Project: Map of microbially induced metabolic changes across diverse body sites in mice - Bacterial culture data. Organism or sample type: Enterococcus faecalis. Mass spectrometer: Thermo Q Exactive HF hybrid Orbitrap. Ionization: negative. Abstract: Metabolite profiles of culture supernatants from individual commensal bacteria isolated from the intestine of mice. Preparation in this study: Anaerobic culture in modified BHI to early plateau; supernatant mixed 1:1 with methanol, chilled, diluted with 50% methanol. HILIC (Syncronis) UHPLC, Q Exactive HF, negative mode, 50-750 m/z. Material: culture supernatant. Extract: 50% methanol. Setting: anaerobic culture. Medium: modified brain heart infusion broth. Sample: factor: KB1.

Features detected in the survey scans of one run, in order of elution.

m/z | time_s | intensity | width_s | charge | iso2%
128.959 | 35 | 7.2e4 | 6 | - | -
90.933 | 35 | 7.1e4 | 3 | - | -
148.918 | 35 | 6.2e4 | 3 | - | -
194.923 | 35 | 6.1e4 | 3 | - | -
235.925 | 35 | 5.8e4 | 4 | - | -
200.092 | 35 | 5.5e4 | 3 | - | -
138.019 | 35 | 5.1e4 | 4 | - | -
102.948 | 35 | 4.7e4 | 4 | - | -
201.957 | 35 | 4.3e4 | 3 | - | -
330.103 | 35 | 4.2e4 | 4 | - | -
97.931 | 35 | 3.6e4 | 5 | - | -
101.941 | 35 | 3.6e4 | 4 | - | -
84.009 | 35 | 3.5e4 | 5 | - | -
145.931 | 35 | 3.5e4 | 4 | - | -
188.948 | 35 | 3.3e4 | 4 | - | -
84.990 | 35 | 3.0e4 | 3 | - | -
189.920 | 35 | 3.0e4 | 5 | - | -
543.779 | 35 | 2.9e4 | 4 | - | -
139.944 | 35 | 2.6e4 | 5 | - | -
498.782 | 35 | 2.4e4 | 4 | - | -
184.934 | 35 | 2.3e4 | 3 | - | -
243.967 | 35 | 2.3e4 | 3 | - | -
188.932 | 35 | 2.2e4 | 3 | - | -
180.899 | 35 | 2.0e4 | 4 | - | -
101.924 | 35 | 1.9e4 | 5 | - | -
116.035 | 35 | 1.9e4 | 5 | - | -
258.914 | 35 | 1.9e4 | 5 | - | -
136.894 | 35 | 1.8e4 | 4 | - | -
185.949 | 35 | 1.7e4 | 3 | - | -
117.019 | 35 | 1.6e4 | 7 | - | -
202.907 | 35 | 1.6e4 | 11 | - | -
299.918 | 35 | 1.5e4 | 5 | - | -
270.941 | 35 | 1.5e4 | 4 | - | -
83.930 | 35 | 1.4e4 | 6 | - | -
144.943 | 35 | 1.4e4 | 4 | - | -
180.972 | 35 | 1.3e4 | 5 | - | -
172.946 | 35 | 1.1e4 | 6 | - | -
246.846 | 35 | 4.3e4 | 5 | - | -
244.849 | 35 | 4.2e4 | 5 | - | -
102.956 | 35 | 3.5e4 | 5 | - | -
158.081 | 35 | 2.7e4 | 5 | - | -
111.020 | 35 | 2.5e4 | 5 | - | -
209.833 | 35 | 1.9e4 | 10 | - | -
215.867 | 35 | 1.7e4 | 7 | - | -
144.066 | 35 | 1.5e4 | 5 | - | -
254.878 | 35 | 1.3e4 | 5 | - | -
136.909 | 35 | 1.1e4 | 3 | - | -
104.953 | 35 | 1.1e4 | 5 | - | -
102.019 | 35 | 1.1e4 | 5 | - | -
217.864 | 35 | 1.0e4 | 7 | - | -
207.836 | 36 | 7.5e4 | 6 | - | -
205.839 | 36 | 7.3e4 | 6 | - | -
125.873 | 36 | 2.2e4 | 7 | - | -
248.843 | 36 | 1.4e4 | 5 | - | -
92.928 | 36 | 1.2e4 | 4 | - | -
428.184 | 36 | 1.1e4 | 4 | - | -
129.055 | 36 | 1.0e4 | 12 | - | -
271.833 | 37 | 1.5e4 | 6 | - | -
269.836 | 37 | 1.4e4 | 8 | - | -
297.732 | 38 | 6.8e4 | 5 | 1 | 47
295.735 | 38 | 5.0e4 | 5 | 1 | -
141.001 | 38 | 1.4e4 | 7 | - | -
257.818 | 38 | 1.1e4 | 8 | - | -
156.012 | 38 | 3.2e4 | 5 | - | -
291.784 | 38 | 2.5e4 | 7 | 1 | 90
131.944 | 38 | 1.9e4 | 7 | - | -
128.949 | 38 | 1.0e4 | 5 | - | -
153.868 | 39 | 5.4e4 | 10 | - | -
155.865 | 39 | 3.4e4 | 10 | - | -
167.836 | 39 | 2.8e4 | 7 | - | -
230.868 | 39 | 2.6e4 | 5 | - | -
169.833 | 39 | 2.3e4 | 7 | - | -
202.856 | 39 | 1.5e4 | 4 | - | -
298.855 | 39 | 1.4e4 | 6 | - | -
169.834 | 39 | 1.1e4 | 7 | - | -
180.102 | 40 | 9.6e4 | 2 | - | -
166.050 | 40 | 5.1e4 | 3 | - | -
141.019 | 40 | 3.2e4 | 3 | - | -
159.011 | 40 | 2.6e4 | 3 | - | -
138.019 | 40 | 2.3e4 | 4 | - | -
431.182 | 40 | 1.9e4 | 2 | - | -
112.040 | 40 | 1.8e4 | 4 | - | -
187.133 | 40 | 1.3e4 | 3 | - | -
123.008 | 40 | 1.2e4 | 3 | - | -
100.926 | 41 | 5.2e4 | 3 | - | -
192.928 | 41 | 4.7e4 | 3 | - | -
146.923 | 41 | 4.7e4 | 2 | - | -
131.071 | 41 | 3.7e4 | 3 | - | -
228.123 | 41 | 3.1e4 | 3 | - | -
184.934 | 41 | 2.3e4 | 2 | - | -
194.923 | 41 | 1.8e4 | 2 | - | -
351.845 | 41 | 1.1e4 | 3 | - | -
128.959 | 42 | 7.3e4 | 3 | - | -
135.894 | 42 | 5.7e4 | 7 | - | -
132.867 | 42 | 5.2e4 | 5 | - | -
110.035 | 42 | 5.0e4 | 4 | - | -
157.011 | 42 | 4.9e4 | 3 | - | -
213.888 | 42 | 3.4e4 | 9 | - | -
139.944 | 42 | 3.3e4 | 4 | - | -
102.956 | 42 | 3.2e4 | 3 | - | -
152.035 | 42 | 3.1e4 | 3 | - | -
100.952 | 42 | 3.0e4 | 4 | - | -
156.102 | 42 | 3.0e4 | 3 | - | -
132.900 | 42 | 2.6e4 | 4 | - | -
84.990 | 42 | 2.3e4 | 3 | - | -
73.970 | 42 | 2.1e4 | 4 | - | -
215.885 | 42 | 2.1e4 | 9 | - | -
191.019 | 42 | 2.0e4 | 4 | - | -
214.086 | 42 | 2.0e4 | 3 | - | -
200.128 | 42 | 1.9e4 | 3 | - | -
88.988 | 42 | 1.9e4 | 4 | - | -
87.008 | 42 | 1.8e4 | 4 | - | -
145.931 | 42 | 1.8e4 | 4 | - | -
195.113 | 42 | 1.7e4 | 4 | - | -
137.891 | 42 | 1.7e4 | 12 | - | -
180.066 | 42 | 1.6e4 | 4 | - | -
148.918 | 42 | 1.5e4 | 4 | - | -
92.928 | 42 | 1.4e4 | 3 | - | -
138.055 | 42 | 1.2e4 | 4 | - | -
178.050 | 42 | 1.2e4 | 4 | - | -
150.889 | 42 | 1.2e4 | 5 | - | -
104.953 | 42 | 1.2e4 | 3 | - | -
169.863 | 42 | 1.1e4 | 4 | - | -
136.040 | 42 | 1.0e5 | 3 | - | -
140.035 | 42 | 9.0e4 | 3 | - | -
201.801 | 42 | 9.0e4 | 9 | - | -
182.988 | 42 | 8.0e4 | 4 | - | -
187.097 | 42 | 6.5e4 | 3 | - | -
329.232 | 42 | 4.7e4 | 3 | 1 | -
100.914 | 42 | 4.1e4 | 6 | - | -
193.815 | 42 | 4.0e4 | 10 | - | -
100.926 | 42 | 3.6e4 | 4 | - | -
145.050 | 42 | 3.6e4 | 3 | - | -
146.927 | 42 | 3.6e4 | 4 | - | -
141.020 | 42 | 3.0e4 | 3 | - | -
160.841 | 42 | 2.9e4 | 4 | - | -
115.897 | 42 | 2.5e4 | 8 | - | -
128.928 | 42 | 2.5e4 | 4 | - | -
310.840 | 42 | 2.3e4 | 7 | - | -
170.045 | 42 | 2.2e4 | 3 | - | -
228.993 | 42 | 2.0e4 | 3 | - | -
162.838 | 42 | 2.0e4 | 10 | - | -
115.944 | 42 | 2.0e4 | 7 | - | -
340.165 | 42 | 1.9e4 | 3 | - | -
144.891 | 42 | 1.8e4 | 12 | - | -
386.170 | 42 | 1.7e4 | 3 | - | -
263.771 | 42 | 1.6e4 | 8 | - | -
202.881 | 42 | 1.6e4 | 4 | - | -
261.774 | 42 | 1.5e4 | 8 | - | -
212.910 | 42 | 1.4e4 | 4 | - | -
144.955 | 42 | 1.4e4 | 5 | - | -
255.821 | 42 | 1.3e4 | 9 | - | -
181.097 | 42 | 1.2e4 | 4 | - | -
259.190 | 42 | 1.2e4 | 2 | - | -
271.784 | 42 | 1.2e4 | 4 | - | -
305.763 | 42 | 1.1e4 | 4 | - | -
307.760 | 42 | 1.1e4 | 4 | - | -
124.040 | 42 | 1.1e4 | 5 | - | -
235.819 | 43 | 1.0e5 | 4 | - | -
199.850 | 43 | 5.2e4 | 15 | - | -
100.952 | 43 | 4.7e4 | 2 | 1 | -
273.901 | 43 | 4.7e4 | 3 | - | -
253.793 | 43 | 4.5e4 | 4 | - | -
334.744 | 43 | 3.9e4 | 4 | 1 | 36
102.937 | 43 | 3.5e4 | 5 | - | -
232.824 | 43 | 3.5e4 | 4 | - | -
121.004 | 43 | 3.3e4 | 4 | - | -
115.943 | 43 | 2.6e4 | 9 | 1 | -
255.790 | 43 | 2.5e4 | 4 | - | -
129.936 | 43 | 2.4e4 | 4 | - | -
237.816 | 43 | 2.2e4 | 4 | - | -
353.717 | 43 | 2.1e4 | 4 | - | -
144.955 | 43 | 2.0e4 | 6 | - | -
141.923 | 43 | 1.7e4 | 4 | - | -
218.824 | 43 | 1.6e4 | 4 | - | -
219.832 | 43 | 1.6e4 | 4 | - | -
243.065 | 43 | 1.6e4 | 2 | - | -
269.787 | 43 | 1.5e4 | 4 | - | -
228.853 | 43 | 1.4e4 | 4 | - | -
263.821 | 43 | 1.3e4 | 4 | - | -
290.852 | 43 | 1.3e4 | 5 | - | -
118.926 | 43 | 1.3e4 | 4 | - | -
176.071 | 43 | 1.2e4 | 3 | - | -
183.855 | 43 | 1.1e4 | 5 | - | -
202.858 | 43 | 1.1e4 | 7 | - | -
355.714 | 43 | 1.0e4 | 4 | - | -
187.941 | 44 | 9.9e4 | 8 | - | -
198.863 | 44 | 9.0e4 | 4 | - | -
194.905 | 44 | 7.3e4 | 3 | - | -
245.848 | 44 | 6.4e4 | 4 | 1 | -
232.931 | 44 | 4.6e4 | 8 | 1 | -
269.044 | 44 | 4.1e4 | 12 | - | -
100.952 | 44 | 4.0e4 | 2 | - | -
202.856 | 44 | 3.8e4 | 4 | - | -
100.945 | 44 | 3.7e4 | 3 | - | -
205.914 | 44 | 2.7e4 | 3 | - | -
242.853 | 44 | 2.4e4 | 4 | - | -
307.879 | 44 | 2.3e4 | 5 | - | -
176.874 | 44 | 2.2e4 | 5 | - | -
300.783 | 44 | 1.8e4 | 3 | - | -
229.936 | 44 | 1.8e4 | 9 | - | -
131.944 | 44 | 1.5e4 | 3 | - | -
220.813 | 44 | 1.3e4 | 6 | - | -
218.816 | 44 | 1.3e4 | 5 | - | -
106.986 | 44 | 1.2e4 | 3 | - | -
383.705 | 44 | 1.1e4 | 3 | - | -
415.695 | 44 | 1.0e4 | 6 | - | -
157.900 | 44 | 8.3e4 | 5 | 1 | 5
94.004 | 44 | 8.1e4 | 7 | - | -
118.926 | 44 | 5.5e4 | 6 | - | -
399.700 | 44 | 4.1e4 | 6 | 1 | -
115.897 | 44 | 2.1e4 | 10 | - | -
180.890 | 44 | 1.9e4 | 4 | - | -
230.868 | 44 | 1.7e4 | 7 | - | -
328.777 | 44 | 1.0e4 | 5 | - | -
186.924 | 45 | 2.0e4 | 4 | - | -
140.931 | 45 | 1.5e4 | 4 | - | -
98.955 | 45 | 1.2e4 | 4 | - | -
416.702 | 46 | 2.9e4 | 5 | - | -
214.858 | 46 | 1.8e4 | 6 | - | -
417.702 | 46 | 1.3e4 | 5 | 1 | -
116.951 | 46 | 1.0e4 | 8 | - | -
275.832 | 47 | 6.6e4 | 5 | - | -
316.777 | 47 | 6.1e4 | 5 | 1 | 10
226.829 | 47 | 5.0e4 | 5 | - | -
217.853 | 47 | 3.6e4 | 6 | - | -
277.830 | 47 | 2.4e4 | 5 | - | -
299.775 | 47 | 2.0e4 | 7 | - | -
256.845 | 47 | 1.1e4 | 4 | - | -
284.840 | 47 | 1.0e4 | 5 | - | -
183.897 | 47 | 7.5e4 | 5 | - | -
185.895 | 47 | 2.8e4 | 4 | - | -
137.904 | 47 | 2.7e4 | 5 | - | -
206.903 | 47 | 2.5e4 | 4 | - | -
57.975 | 47 | 1.6e4 | 7 | - | -
185.894 | 47 | 1.6e4 | 5 | - | -
139.903 | 47 | 1.2e4 | 4 | - | -
244.003 | 48 | 9.6e4 | 3 | - | -
178.880 | 48 | 8.6e4 | 5 | - | -
61.988 | 48 | 8.0e4 | 7 | - | -
249.807 | 48 | 6.0e4 | 4 | - | -
180.878 | 48 | 3.6e4 | 3 | - | -
93.009 | 48 | 2.2e4 | 6 | - | -
190.842 | 48 | 2.2e4 | 3 | - | -
294.830 | 48 | 1.9e4 | 5 | - | -
226.799 | 48 | 1.6e4 | 4 | - | -
161.913 | 48 | 1.6e4 | 5 | - | -
159.886 | 48 | 1.3e4 | 3 | - | -
228.798 | 48 | 1.2e4 | 5 | - | -
235.895 | 48 | 1.2e4 | 5 | - | -
231.032 | 48 | 1.1e4 | 4 | - | -
409.309 | 48 | 1.0e4 | 6 | 1 | -
224.802 | 49 | 1.1e5 | 5 | - | -
108.935 | 49 | 7.6e4 | 5 | - | -
217.017 | 49 | 6.5e4 | 3 | - | -
318.736 | 49 | 6.1e4 | 10 | - | -
138.019 | 49 | 6.1e4 | 3 | - | -
157.872 | 49 | 5.9e4 | 4 | - | -
121.913 | 49 | 4.5e4 | 2 | - | -
157.870 | 49 | 4.4e4 | 4 | - | -
110.933 | 49 | 4.0e4 | 5 | - | -
151.947 | 49 | 3.8e4 | 4 | - | -
226.801 | 49 | 3.5e4 | 5 | - | -
215.001 | 49 | 3.2e4 | 4 | - | -
234.831 | 49 | 2.5e4 | 3 | - | -
152.925 | 49 | 2.0e4 | 4 | - | -
98.906 | 49 | 1.9e4 | 3 | - | -
159.869 | 49 | 1.8e4 | 3 | - | -
172.040 | 49 | 1.3e4 | 10 | - | -
236.829 | 49 | 1.1e4 | 2 | - | -
315.770 | 49 | 1.1e4 | 7 | - | -
180.865 | 49 | 1.1e4 | 3 | - | -
192.840 | 49 | 1.0e4 | 2 | - | -
106.041 | 50 | 2.2e4 | 3 | - | -
125.035 | 50 | 1.6e4 | 5 | - | -
178.050 | 50 | 1.5e4 | 2 | - | -
293.175 | 50 | 1.4e4 | 3 | - | -
215.845 | 50 | 1.0e4 | 3 | - | -
100.926 | 50 | 6.7e4 | 3 | - | -
158.045 | 50 | 6.5e4 | 2 | - | -
189.920 | 50 | 6.2e4 | 3 | - | -
131.071 | 50 | 5.2e4 | 3 | - | -
454.983 | 50 | 3.8e4 | 2 | 1 | -
127.039 | 50 | 3.7e4 | 3 | - | -
101.941 | 50 | 3.4e4 | 9 | - | -
97.931 | 50 | 3.1e4 | 10 | - | -
187.097 | 50 | 2.6e4 | 3 | - | -
145.931 | 50 | 2.2e4 | 4 | - | -
136.051 | 50 | 1.7e4 | 5 | - | -
83.930 | 50 | 1.7e4 | 8 | - | -
226.116 | 50 | 1.5e4 | 7 | - | -
101.924 | 50 | 1.4e4 | 11 | - | -
160.918 | 50 | 1.1e4 | 4 | - | -
179.891 | 50 | 1.0e4 | 10 | - | -
83.025 | 50 | 1.0e4 | 5 | - | -
84.009 | 50 | 1.0e4 | 2 | - | -
145.050 | 51 | 9.9e4 | 5 | 1 | -
125.024 | 51 | 6.6e4 | 3 | - | -
117.055 | 51 | 4.1e4 | 3 | - | -
138.055 | 51 | 4.0e4 | 3 | - | -
214.107 | 51 | 2.4e4 | 2 | - | -
124.040 | 51 | 2.1e4 | 5 | - | -
173.081 | 51 | 1.5e4 | 4 | - | -
208.097 | 51 | 1.4e4 | 4 | - | -
329.232 | 52 | 3.9e4 | 9 | 1 | -
143.034 | 52 | 2.0e4 | 8 | - | -
269.787 | 52 | 1.3e4 | 11 | - | -
153.055 | 52 | 1.0e4 | 5 | - | -
235.819 | 53 | 4.1e4 | 12 | - | -
122.024 | 53 | 3.8e4 | 4 | - | -
162.055 | 53 | 3.2e4 | 6 | - | -
115.897 | 53 | 2.2e4 | 14 | - | -
232.824 | 53 | 1.8e4 | 12 | - | -
237.816 | 53 | 1.2e4 | 14 | - | -
334.744 | 53 | 1.1e4 | 4 | - | -
140.035 | 53 | 5.2e4 | 7 | 1 | -
110.035 | 53 | 2.0e4 | 10 | - | -
184.061 | 53 | 1.1e4 | 7 | - | -
110.024 | 54 | 3.7e4 | 5 | - | -
214.086 | 54 | 2.6e4 | 5 | - | -
323.097 | 54 | 1.5e4 | 3 | - | -
153.030 | 54 | 1.4e4 | 3 | - | -
289.972 | 54 | 1.0e4 | 4 | - | -
260.969 | 55 | 9.4e4 | 4 | 1 | -
109.029 | 55 | 4.8e4 | 3 | - | -
187.097 | 55 | 2.8e4 | 3 | - | -
193.815 | 55 | 1.7e4 | 11 | - | -
305.967 | 55 | 1.4e4 | 4 | - | -
235.925 | 55 | 1.4e4 | 11 | - | -
321.885 | 55 | 1.4e4 | 4 | - | -
328.957 | 55 | 1.3e4 | 3 | - | -
323.882 | 55 | 1.3e4 | 4 | - | -
150.889 | 55 | 1.2e4 | 8 | - | -
245.006 | 55 | 1.2e4 | 4 | - | -
246.846 | 55 | 1.1e4 | 10 | - | -
153.019 | 55 | 1.1e4 | 2 | - | -
219.003 | 55 | 1.1e4 | 2 | - | -
183.933 | 56 | 9.7e4 | 10 | - | -
128.035 | 56 | 6.6e4 | 6 | - | -
100.926 | 56 | 5.5e4 | 6 | 1 | -
202.964 | 56 | 4.6e4 | 4 | - | -
268.079 | 56 | 3.5e4 | 3 | - | -
84.009 | 56 | 3.4e4 | 11 | - | -
300.016 | 56 | 3.2e4 | 3 | - | -
171.027 | 56 | 3.1e4 | 4 | - | -
157.967 | 56 | 2.9e4 | 3 | - | -
139.944 | 56 | 1.7e4 | 6 | - | -
362.930 | 56 | 1.6e4 | 3 | - | -
360.933 | 56 | 1.5e4 | 2 | - | -
345.014 | 56 | 1.4e4 | 2 | - | -
157.930 | 56 | 1.3e4 | 4 | - | -
244.849 | 56 | 1.2e4 | 5 | - | -
184.934 | 56 | 1.1e4 | 6 | - | -
159.065 | 56 | 1.1e4 | 6 | - | -
190.928 | 56 | 1.0e5 | 11 | 1 | -
146.938 | 56 | 7.7e4 | 11 | 1 | -
201.801 | 56 | 3.9e4 | 8 | - | -
128.959 | 56 | 3.8e4 | 11 | - | -
135.894 | 56 | 3.8e4 | 40 | - | -
197.045 | 56 | 3.7e4 | 4 | - | -
100.952 | 56 | 2.7e4 | 14 | - | -
309.144 | 56 | 1.9e4 | 4 | - | -
185.962 | 56 | 1.9e4 | 6 | - | -
118.924 | 56 | 1.7e4 | 13 | - | -
116.035 | 56 | 1.2e4 | 8 | - | -
283.074 | 56 | 1.1e4 | 3 | - | -
131.034 | 57 | 6.1e4 | 4 | - | -
233.048 | 57 | 4.2e4 | 5 | 1 | -
297.732 | 57 | 3.6e4 | 10 | 1 | 49
295.735 | 57 | 3.1e4 | 9 | 1 | -
330.103 | 57 | 1.8e4 | 16 | - | -
172.079 | 57 | 1.4e4 | 5 | - | -
102.948 | 57 | 1.3e4 | 11 | - | -
212.910 | 57 | 1.1e4 | 11 | - | -
201.956 | 58 | 2.6e4 | 7 | - | -
146.927 | 58 | 2.5e4 | 13 | - | -
245.896 | 58 | 1.5e4 | 5 | - | -
182.988 | 58 | 1.4e4 | 7 | - | -
255.821 | 58 | 1.2e4 | 14 | - | -
257.818 | 58 | 1.2e4 | 13 | - | -
213.888 | 58 | 1.0e4 | 7 | - | -
136.891 | 59 | 9.7e4 | 41 | - | -
236.816 | 59 | 5.6e4 | 11 | - | -
253.793 | 59 | 2.9e4 | 7 | - | -
137.024 | 59 | 2.5e4 | 7 | - | -
243.898 | 59 | 2.1e4 | 5 | - | -
124.040 | 59 | 1.6e4 | 7 | - | -
255.790 | 59 | 1.5e4 | 8 | - | -
155.011 | 59 | 1.5e4 | 5 | - | -
197.021 | 59 | 1.3e4 | 10 | - | -
253.049 | 60 | 8.8e4 | 11 | 1 | -
119.034 | 60 | 2.4e4 | 5 | - | -
71.014 | 60 | 1.8e4 | 5 | - | -
93.009 | 60 | 1.0e4 | 5 | - | -
153.868 | 60 | 4.6e4 | 9 | - | -
155.865 | 60 | 2.2e4 | 10 | - | -
247.808 | 60 | 1.5e4 | 13 | - | -
110.998 | 60 | 1.1e4 | 4 | - | -
226.829 | 60 | 1.0e4 | 35 | - | -
271.129 | 61 | 1.3e4 | 17 | - | -
